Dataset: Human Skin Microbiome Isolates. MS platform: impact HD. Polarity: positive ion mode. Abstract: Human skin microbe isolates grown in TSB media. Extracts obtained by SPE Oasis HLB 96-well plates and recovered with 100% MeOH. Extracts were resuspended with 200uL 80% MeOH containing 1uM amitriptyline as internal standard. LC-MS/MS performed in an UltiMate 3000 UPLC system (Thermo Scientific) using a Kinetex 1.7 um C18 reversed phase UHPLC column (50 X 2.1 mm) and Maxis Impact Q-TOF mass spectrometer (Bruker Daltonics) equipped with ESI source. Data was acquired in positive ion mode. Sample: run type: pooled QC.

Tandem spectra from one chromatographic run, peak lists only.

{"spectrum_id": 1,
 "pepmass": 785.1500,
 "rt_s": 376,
 "msms": [[785.149,100],[767.144,1],[228.967,1],[200.932,1]]}

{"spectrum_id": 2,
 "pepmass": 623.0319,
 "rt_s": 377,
 "msms": [[623.032,98],[559.130,5],[558.015,33],[541.005,11],[540.004,100],[494.000,4],[477.986,42],[475.989,26],[457.978,8],[455.984,23],[415.967,14],[413.971,17],[411.973,4],[395.959,5],[393.964,26],[373.957,5],[353.946,5],[351.951,10],[333.939,6],[331.943,11],[329.948,6],[311.934,5],[291.925,5],[290.915,5],[289.931,9],[287.935,5],[269.925,6],[125.965,5]]}

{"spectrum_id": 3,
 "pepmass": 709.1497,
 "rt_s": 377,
 "msms": [[709.150,100],[707.172,2],[561.115,2],[560.127,3],[559.130,7],[551.333,1],[519.262,1],[431.082,1],[356.059,1],[293.121,1],[223.049,1],[216.904,1],[214.951,2]]}

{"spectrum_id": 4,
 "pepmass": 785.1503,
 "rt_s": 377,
 "msms": [[785.150,100],[603.106,2],[559.128,2],[228.967,2],[214.954,2],[200.932,3]]}

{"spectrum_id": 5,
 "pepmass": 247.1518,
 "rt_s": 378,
 "msms": [[165.092,9],[148.064,26],[125.060,4],[124.061,100],[120.055,10],[107.032,11],[83.029,6]]}

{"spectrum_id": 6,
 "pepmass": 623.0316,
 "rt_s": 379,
 "msms": [[623.032,87],[559.020,4],[558.015,31],[541.007,11],[540.004,100],[478.985,4],[477.984,38],[475.989,25],[457.976,7],[455.982,21],[415.965,13],[413.971,15],[395.961,4],[393.962,24],[373.956,6],[353.946,4],[351.950,9],[349.955,4],[333.940,5],[331.944,14],[329.947,4],[291.927,5],[290.914,5],[289.930,7],[287.936,6],[274.920,4],[269.924,4],[125.966,5]]}

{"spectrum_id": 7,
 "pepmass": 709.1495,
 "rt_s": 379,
 "msms": [[709.150,100],[707.173,1],[608.385,1],[560.132,1],[559.131,1],[373.085,1],[361.017,1],[357.060,1],[355.060,1],[300.055,1],[299.055,1],[225.036,1],[224.048,1],[223.047,1],[214.952,1],[147.043,1]]}

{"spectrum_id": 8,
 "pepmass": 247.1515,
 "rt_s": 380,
 "msms": [[165.090,11],[154.051,5],[148.063,22],[125.062,5],[124.061,100],[120.055,6],[107.031,5],[70.032,4]]}

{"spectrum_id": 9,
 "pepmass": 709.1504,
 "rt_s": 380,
 "msms": [[709.151,100],[707.179,2],[691.137,1],[559.131,1],[357.058,1],[356.059,1],[355.059,1],[301.050,1],[300.052,1],[299.050,1],[223.048,1],[214.950,1],[128.929,1]]}

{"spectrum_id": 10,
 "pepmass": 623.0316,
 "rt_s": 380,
 "msms": [[623.031,99],[558.014,34],[541.006,10],[540.004,100],[477.985,34],[475.988,22],[457.977,7],[455.983,19],[415.967,13],[413.971,15],[395.960,4],[393.964,30],[373.955,4],[353.949,7],[351.951,9],[349.956,4],[331.944,13],[329.947,4],[309.940,4],[291.928,4],[290.916,4],[289.930,8],[287.936,4],[274.917,4],[269.922,5],[245.923,5],[125.966,4]]}

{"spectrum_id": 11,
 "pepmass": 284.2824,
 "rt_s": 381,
 "msms": [[284.282,100],[144.117,4],[116.081,5],[107.058,3],[102.063,10],[97.039,4],[95.059,6],[88.045,4],[69.038,4]]}

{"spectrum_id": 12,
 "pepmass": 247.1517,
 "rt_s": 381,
 "msms": [[189.091,5],[165.094,8],[154.048,4],[149.068,6],[148.064,21],[124.061,100],[120.053,11],[107.033,11],[98.033,4],[83.028,5]]}
